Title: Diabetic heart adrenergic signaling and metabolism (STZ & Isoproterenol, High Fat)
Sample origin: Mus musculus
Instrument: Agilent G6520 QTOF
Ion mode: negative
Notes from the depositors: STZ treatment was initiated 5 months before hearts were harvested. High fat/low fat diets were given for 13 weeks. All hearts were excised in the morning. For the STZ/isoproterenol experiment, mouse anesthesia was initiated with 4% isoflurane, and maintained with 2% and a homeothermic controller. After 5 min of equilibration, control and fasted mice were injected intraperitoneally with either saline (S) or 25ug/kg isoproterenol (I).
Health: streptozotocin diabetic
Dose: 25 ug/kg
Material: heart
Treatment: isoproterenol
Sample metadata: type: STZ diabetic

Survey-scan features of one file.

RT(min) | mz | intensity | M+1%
2.48 | 570.323 | 3.2e3 | -
2.48 | 492.289 | 3.0e3 | 36
2.48 | 918.550 | 2.7e3 | 49
2.48 | 241.070 | 2.3e3 | -
2.48 | 1026.592 | 2.1e3 | 80
2.48 | 124.993 | 2.1e3 | -
2.48 | 423.230 | 2.1e3 | -
2.48 | 942.553 | 2.0e3 | 47
2.48 | 970.578 | 1.8e3 | 52
2.48 | 267.183 | 1.8e3 | -
2.48 | 954.544 | 1.8e3 | -
2.48 | 279.038 | 1.6e3 | -
2.48 | 491.216 | 1.5e3 | -
2.48 | 519.265 | 1.4e3 | -
2.48 | 485.237 | 1.3e3 | -
2.48 | 526.288 | 1.3e3 | -
2.48 | 981.561 | 1.3e3 | 65
2.48 | 451.261 | 1.3e3 | -
2.48 | 478.296 | 1.3e3 | -
2.48 | 837.511 | 1.2e3 | -
2.48 | 502.270 | 8.5e2 | -
2.50 | 618.317 | 4.8e3 | 34
2.50 | 946.579 | 4.3e3 | 50
2.50 | 496.259 | 4.1e3 | -
2.50 | 1081.653 | 3.7e3 | 66
2.50 | 468.227 | 3.3e3 | -
2.50 | 634.356 | 3.3e3 | 36
2.50 | 479.279 | 2.6e3 | -
2.50 | 544.297 | 2.6e3 | -
2.50 | 332.043 | 2.3e3 | -
2.50 | 974.602 | 2.3e3 | 64
2.50 | 241.169 | 1.7e3 | -
2.50 | 610.374 | 1.4e3 | 50
2.50 | 243.182 | 1.3e3 | -
2.50 | 239.150 | 1.1e3 | -
2.52 | 431.199 | 3.2e3 | 28
2.52 | 277.045 | 3.0e3 | -
2.52 | 356.087 | 1.8e3 | -
2.52 | 485.243 | 1.2e3 | -
2.52 | 334.040 | 9.5e2 | -
2.53 | 467.175 | 2.3e3 | -
2.53 | 215.152 | 1.7e3 | -
2.53 | 521.219 | 1.4e3 | -
2.55 | 616.267 | 2.0e3 | -
2.55 | 636.195 | 9.3e2 | -
2.56 | 248.958 | 8.7e2 | -
2.58 | 786.513 | 1.5e3 | -
2.58 | 844.914 | 1.2e3 | -
2.58 | 132.992 | 1.1e3 | -
2.58 | 444.116 | 8.3e2 | -
2.60 | 112.039 | 2.5e3 | -
2.60 | 655.477 | 1.2e3 | -
2.60 | 856.497 | 1.0e3 | -
2.60 | 480.949 | 8.6e2 | -
2.61 | 187.122 | 2.2e3 | -
2.61 | 154.937 | 1.9e3 | -
2.61 | 832.480 | 1.4e3 | -
2.61 | 818.492 | 9.6e2 | -
2.61 | 880.525 | 9.2e2 | -
2.63 | 289.048 | 1.3e3 | -
2.63 | 834.480 | 1.2e3 | -
2.63 | 850.493 | 1.1e3 | -
2.63 | 796.526 | 1.0e3 | -
2.63 | 701.487 | 8.4e2 | -
2.65 | 824.503 | 2.7e3 | 58
2.65 | 172.947 | 2.6e3 | -
2.65 | 168.055 | 1.7e3 | -
2.65 | 380.957 | 1.2e3 | -
2.65 | 519.092 | 1.2e3 | -
2.66 | 786.501 | 1.3e3 | -
2.66 | 794.522 | 1.0e3 | -
2.66 | 778.523 | 9.2e2 | -
2.68 | 112.043 | 3.0e3 | -
2.68 | 826.471 | 1.5e3 | -
2.68 | 810.482 | 9.3e2 | -
2.70 | 411.095 | 1.2e3 | -
2.70 | 255.074 | 1.1e3 | -
2.70 | 305.051 | 9.1e2 | -
2.70 | 743.507 | 9.0e2 | -
2.71 | 303.053 | 2.0e3 | -
2.71 | 324.032 | 1.5e3 | -
2.71 | 852.481 | 9.4e2 | -
2.73 | 260.056 | 9.4e2 | -
2.75 | 514.273 | 1.6e3 | 36
2.75 | 159.091 | 1.1e3 | -
2.75 | 854.485 | 9.4e2 | -
2.76 | 820.548 | 1.2e3 | 54
2.76 | 258.907 | 9.5e2 | -
2.78 | 304.048 | 4.6e3 | -
2.78 | 283.095 | 1.2e3 | -
2.78 | 248.959 | 1.2e3 | -
2.78 | 116.954 | 1.1e3 | -
2.78 | 858.495 | 1.0e3 | 41
2.78 | 305.046 | 8.5e2 | -
2.80 | 135.040 | 2.3e3 | -
2.80 | 208.060 | 9.1e2 | -
2.81 | 863.491 | 1.3e3 | 85
2.81 | 794.509 | 9.9e2 | -
2.81 | 288.055 | 9.8e2 | -
2.81 | 856.511 | 8.5e2 | -
2.83 | 796.516 | 8.4e2 | -
2.85 | 886.521 | 2.3e3 | 88
2.85 | 743.514 | 8.5e2 | -
2.86 | 600.198 | 2.6e3 | 41
2.86 | 642.169 | 1.4e3 | 40
2.86 | 604.200 | 1.3e3 | -
2.88 | 598.188 | 3.5e3 | -
2.88 | 640.170 | 2.1e3 | -
2.88 | 1087.485 | 1.1e3 | 84
2.88 | 1129.461 | 9.9e2 | 68
2.90 | 599.205 | 2.9e3 | -
2.90 | 560.215 | 2.6e3 | 34
2.90 | 391.266 | 1.3e3 | -
2.90 | 289.049 | 1.1e3 | -
2.90 | 578.527 | 1.0e3 | -
2.90 | 578.314 | 8.9e2 | -
2.91 | 578.227 | 2.4e3 | 34
2.91 | 214.037 | 1.8e3 | -
2.91 | 110.018 | 1.2e3 | -
2.93 | 329.230 | 2.1e3 | -
2.93 | 1047.517 | 2.0e3 | 59
2.93 | 606.256 | 1.8e3 | -
2.93 | 479.161 | 1.8e3 | -
2.93 | 968.461 | 1.2e3 | 50
2.93 | 309.205 | 1.2e3 | -
2.95 | 474.256 | 2.8e3 | -
2.95 | 1001.527 | 2.4e3 | 62
2.95 | 987.548 | 1.9e3 | 58
2.95 | 962.544 | 1.1e3 | -
2.96 | 1003.541 | 2.7e3 | 57
2.96 | 300.183 | 2.2e3 | 30
2.96 | 179.169 | 1.3e3 | -
2.96 | 465.112 | 1.2e3 | -
2.96 | 677.509 | 1.1e3 | -
2.98 | 498.240 | 3.4e3 | -
2.98 | 558.216 | 3.3e3 | -
2.98 | 1027.534 | 2.7e3 | 47
2.98 | 351.205 | 1.9e3 | -
2.98 | 140.004 | 1.5e3 | -
2.98 | 999.509 | 1.2e3 | 56
2.98 | 1023.506 | 1.1e3 | 55
2.98 | 465.121 | 1.1e3 | -
2.98 | 985.529 | 9.7e2 | -
2.98 | 506.300 | 9.5e2 | -
2.98 | 518.231 | 8.6e2 | -
3.00 | 1005.555 | 4.8e3 | 56
3.00 | 196.026 | 4.6e3 | -
3.00 | 321.194 | 3.8e3 | 22
3.00 | 177.154 | 2.4e3 | -
3.00 | 395.238 | 2.2e3 | 30
3.00 | 981.554 | 1.6e3 | -
3.00 | 439.260 | 1.6e3 | -
3.00 | 989.561 | 1.4e3 | 57
3.00 | 759.534 | 1.1e3 | -
3.00 | 407.136 | 1.0e3 | -
3.00 | 288.150 | 9.9e2 | -
3.00 | 307.241 | 9.4e2 | -
3.00 | 963.551 | 8.9e2 | -
3.00 | 445.351 | 8.4e2 | -
3.01 | 412.948 | 4.4e3 | -
3.01 | 450.277 | 4.2e3 | 31
3.01 | 307.179 | 4.1e3 | 20
3.01 | 522.243 | 3.2e3 | 37
3.01 | 298.169 | 2.2e3 | -
3.01 | 936.539 | 2.1e3 | 88
3.01 | 425.236 | 1.8e3 | -
3.01 | 977.530 | 1.8e3 | 64
3.01 | 504.284 | 1.7e3 | -
3.01 | 458.245 | 1.5e3 | -
3.01 | 236.017 | 8.7e2 | -
3.01 | 735.489 | 8.6e2 | -
3.03 | 381.220 | 3.8e3 | 25
3.03 | 337.188 | 3.7e3 | -
3.03 | 168.978 | 1.9e3 | -
3.03 | 520.236 | 1.8e3 | 32
3.03 | 503.270 | 1.7e3 | -
3.03 | 455.254 | 1.5e3 | -
3.03 | 442.121 | 1.3e3 | -
3.03 | 499.255 | 1.1e3 | -
3.03 | 409.245 | 9.5e2 | -
3.03 | 915.523 | 9.4e2 | -
3.03 | 559.225 | 8.9e2 | -
3.03 | 484.271 | 8.7e2 | -
3.05 | 536.224 | 2.9e3 | 49
3.05 | 241.059 | 2.8e3 | -
3.05 | 323.175 | 2.7e3 | 17
3.05 | 961.580 | 2.2e3 | 61
3.05 | 957.557 | 1.6e3 | -
3.05 | 939.538 | 1.6e3 | 43
3.05 | 959.573 | 1.2e3 | 76
3.05 | 469.263 | 1.1e3 | -
3.05 | 953.531 | 1.1e3 | 62
3.05 | 475.246 | 9.2e2 | -
3.05 | 552.197 | 8.5e2 | 56
3.06 | 367.209 | 3.0e3 | -
3.06 | 917.567 | 1.5e3 | 50
3.06 | 411.222 | 1.4e3 | -
3.06 | 943.580 | 1.1e3 | 54
3.06 | 596.197 | 1.1e3 | -
3.06 | 486.272 | 1.1e3 | -
3.06 | 434.247 | 8.6e2 | -
3.08 | 510.215 | 3.7e3 | 30
3.08 | 406.139 | 2.6e3 | 39
3.08 | 534.216 | 2.2e3 | 41
3.08 | 494.221 | 2.1e3 | -
3.08 | 256.222 | 1.7e3 | -
3.08 | 933.560 | 1.5e3 | -
3.08 | 554.221 | 1.4e3 | -
3.08 | 518.245 | 1.3e3 | -
3.08 | 141.007 | 1.2e3 | -
3.08 | 271.083 | 1.2e3 | -
3.08 | 274.169 | 9.6e2 | -
3.08 | 646.581 | 8.9e2 | -
3.08 | 786.519 | 8.6e2 | -
3.10 | 441.232 | 1.7e3 | -
3.10 | 60.989 | 1.4e3 | -
3.10 | 523.251 | 8.9e2 | -
3.11 | 318.967 | 1.7e3 | -
3.11 | 820.558 | 1.0e3 | -
3.11 | 796.513 | 8.6e2 | -
3.13 | 397.208 | 2.9e3 | -
3.13 | 269.040 | 1.7e3 | -
3.13 | 208.059 | 9.9e2 | -
3.13 | 496.215 | 9.1e2 | -
3.15 | 272.154 | 1.8e3 | -
3.15 | 485.260 | 1.2e3 | -
3.16 | 168.055 | 3.3e3 | -
3.16 | 263.102 | 2.8e3 | -
3.16 | 602.282 | 1.3e3 | -
3.18 | 349.188 | 3.4e3 | 21
3.18 | 492.321 | 1.7e3 | -
3.18 | 825.508 | 1.4e3 | -
3.18 | 826.486 | 1.1e3 | -
3.18 | 146.018 | 1.0e3 | -
3.19 | 454.117 | 1.2e3 | -
3.19 | 1186.106 | 1.1e3 | 35
3.21 | 213.112 | 3.5e3 | -
3.21 | 289.125 | 2.7e3 | 22
3.21 | 151.051 | 2.2e3 | -
3.21 | 407.138 | 1.0e3 | -
3.21 | 813.495 | 9.9e2 | -
3.21 | 233.064 | 9.5e2 | -
3.21 | 446.353 | 8.3e2 | -
3.23 | 839.491 | 2.8e3 | -
3.23 | 849.557 | 1.4e3 | -
3.24 | 841.497 | 1.2e3 | 48
3.26 | 383.124 | 3.0e3 | -
3.26 | 268.968 | 2.9e3 | -
3.26 | 912.524 | 2.6e3 | 77
3.26 | 271.086 | 1.1e3 | -
3.26 | 834.485 | 1.0e3 | -
3.26 | 826.471 | 1.0e3 | -
3.26 | 399.106 | 9.1e2 | -
3.28 | 838.505 | 4.3e3 | -
3.28 | 251.116 | 1.5e3 | -
3.28 | 283.019 | 1.3e3 | -
3.28 | 850.524 | 9.5e2 | -
3.31 | 337.077 | 9.4e2 | -
3.31 | 778.494 | 8.8e2 | -
3.31 | 679.509 | 8.7e2 | -
3.33 | 479.298 | 2.4e3 | -
3.33 | 303.194 | 1.3e3 | -
3.33 | 422.211 | 1.3e3 | -
3.34 | 434.217 | 3.6e3 | 29
3.34 | 369.105 | 3.4e3 | 20
3.34 | 309.134 | 1.2e3 | -
3.34 | 197.017 | 9.2e2 | -
3.36 | 418.279 | 1.5e3 | 35
3.36 | 1140.689 | 1.0e3 | 83
3.36 | 307.142 | 1.0e3 | -
3.36 | 794.525 | 8.7e2 | -
3.36 | 246.138 | 8.5e2 | -
3.38 | 862.515 | 2.8e3 | 56
3.38 | 176.034 | 1.1e3 | -
3.38 | 337.168 | 8.9e2 | -
3.39 | 237.104 | 1.1e3 | -
3.39 | 462.279 | 9.0e2 | -
3.41 | 925.473 | 9.6e2 | -
3.41 | 110.028 | 9.5e2 | -
3.41 | 772.533 | 8.9e2 | 47
3.41 | 621.574 | 8.4e2 | -
3.41 | 355.096 | 8.3e2 | -
3.43 | 445.348 | 2.9e3 | -
3.43 | 399.234 | 1.8e3 | -
3.43 | 786.498 | 1.2e3 | -
3.43 | 479.151 | 9.0e2 | -
3.43 | 307.146 | 8.7e2 | -
3.44 | 275.153 | 2.0e3 | -
3.44 | 323.152 | 1.5e3 | -
3.46 | 446.322 | 2.0e3 | -
3.46 | 683.557 | 8.7e2 | -
3.48 | 620.572 | 1.9e3 | -
3.48 | 680.585 | 1.1e3 | -
3.48 | 227.187 | 8.5e2 | -
3.49 | 841.476 | 4.6e3 | -
3.49 | 743.451 | 2.6e3 | 48
3.49 | 223.088 | 2.2e3 | -
3.49 | 588.403 | 1.4e3 | 54
3.51 | 791.470 | 3.8e3 | -
3.51 | 289.045 | 1.1e3 | -
3.53 | 242.064 | 3.2e3 | -
3.53 | 285.083 | 2.3e3 | -
3.53 | 987.564 | 1.9e3 | -
3.53 | 384.204 | 1.2e3 | -
3.53 | 297.263 | 1.2e3 | -
3.53 | 946.497 | 1.1e3 | -
3.53 | 315.123 | 1.0e3 | -
3.54 | 874.526 | 4.6e3 | 54
3.54 | 409.288 | 4.3e3 | 29
3.54 | 924.458 | 2.2e3 | -
3.54 | 283.123 | 1.3e3 | -
3.54 | 771.454 | 8.4e2 | -
3.54 | 991.914 | 8.3e2 | -
3.56 | 922.456 | 3.0e3 | -
3.56 | 309.139 | 1.5e3 | -
3.56 | 271.085 | 1.4e3 | -
3.56 | 351.238 | 1.0e3 | -
3.58 | 114.022 | 4.1e3 | -
3.58 | 828.514 | 2.9e3 | 52
3.58 | 861.514 | 2.7e3 | -
3.58 | 590.418 | 1.4e3 | -
3.58 | 269.233 | 1.1e3 | -
3.58 | 938.434 | 9.2e2 | -
3.58 | 315.118 | 8.4e2 | -
3.59 | 258.060 | 4.0e3 | -
3.59 | 986.559 | 2.7e3 | -
3.59 | 383.278 | 2.2e3 | -
3.59 | 925.461 | 1.3e3 | -
3.59 | 219.027 | 1.2e3 | -
3.59 | 794.520 | 8.6e2 | -
3.61 | 769.481 | 2.8e3 | -
3.61 | 182.063 | 8.8e2 | -
3.63 | 343.246 | 3.9e3 | 24
3.63 | 959.610 | 2.2e3 | 64
3.63 | 359.102 | 1.1e3 | -
3.63 | 351.234 | 9.9e2 | -
3.64 | 869.505 | 1.1e3 | -
3.64 | 479.156 | 8.9e2 | -
3.64 | 926.460 | 8.7e2 | -
3.66 | 260.058 | 1.5e3 | -
3.68 | 341.234 | 2.2e3 | -
3.68 | 923.459 | 1.9e3 | -
3.68 | 401.149 | 1.0e3 | -
3.68 | 858.499 | 9.2e2 | -
3.69 | 743.477 | 1.8e3 | -
3.69 | 360.281 | 1.8e3 | -
3.69 | 325.290 | 1.4e3 | -
3.69 | 229.005 | 1.0e3 | -
3.69 | 170.070 | 9.1e2 | -
3.69 | 368.213 | 8.4e2 | -
3.71 | 461.352 | 2.7e3 | -
3.71 | 177.154 | 1.4e3 | -
3.71 | 318.990 | 9.2e2 | -
3.73 | 602.419 | 3.1e3 | -
3.73 | 826.494 | 2.5e3 | -
3.73 | 395.206 | 1.5e3 | -
3.73 | 349.199 | 1.5e3 | -
3.73 | 312.146 | 1.1e3 | -
3.73 | 547.145 | 9.0e2 | -
3.74 | 191.169 | 3.9e3 | 22
3.74 | 409.217 | 3.9e3 | -
3.74 | 249.157 | 2.0e3 | -
3.74 | 212.077 | 1.9e3 | -
3.74 | 385.288 | 1.4e3 | -
3.74 | 474.339 | 9.6e2 | -
3.76 | 421.210 | 4.1e3 | 32
3.76 | 367.203 | 3.6e3 | -
3.76 | 229.183 | 3.1e3 | -
3.76 | 175.138 | 2.9e3 | -
3.76 | 243.050 | 2.8e3 | -
3.76 | 828.503 | 2.0e3 | -
3.76 | 677.427 | 1.8e3 | 53
3.76 | 733.370 | 1.8e3 | 55
3.76 | 410.129 | 1.7e3 | -
3.76 | 132.083 | 1.7e3 | -
3.76 | 256.213 | 1.5e3 | -
3.76 | 121.093 | 1.3e3 | -
3.76 | 679.448 | 1.1e3 | -
3.76 | 161.123 | 1.0e3 | -
3.76 | 345.256 | 9.4e2 | -
3.76 | 221.141 | 8.6e2 | -
3.78 | 387.184 | 3.4e3 | -
3.78 | 850.527 | 3.1e3 | 51
3.78 | 135.108 | 2.7e3 | -
3.78 | 334.263 | 2.4e3 | -
3.78 | 411.219 | 1.9e3 | -
3.78 | 219.125 | 1.9e3 | -
3.78 | 603.424 | 1.4e3 | -
3.78 | 1115.804 | 1.0e3 | -
3.79 | 539.257 | 3.2e3 | 38
3.79 | 193.111 | 2.0e3 | -
3.79 | 283.014 | 1.6e3 | -
3.79 | 153.081 | 1.3e3 | -
3.79 | 149.124 | 1.1e3 | -
3.79 | 479.160 | 1.1e3 | -
3.79 | 230.187 | 9.2e2 | -
3.81 | 839.512 | 1.2e3 | -
3.81 | 423.227 | 8.8e2 | -
3.81 | 177.079 | 8.8e2 | -
3.81 | 146.073 | 8.6e2 | -
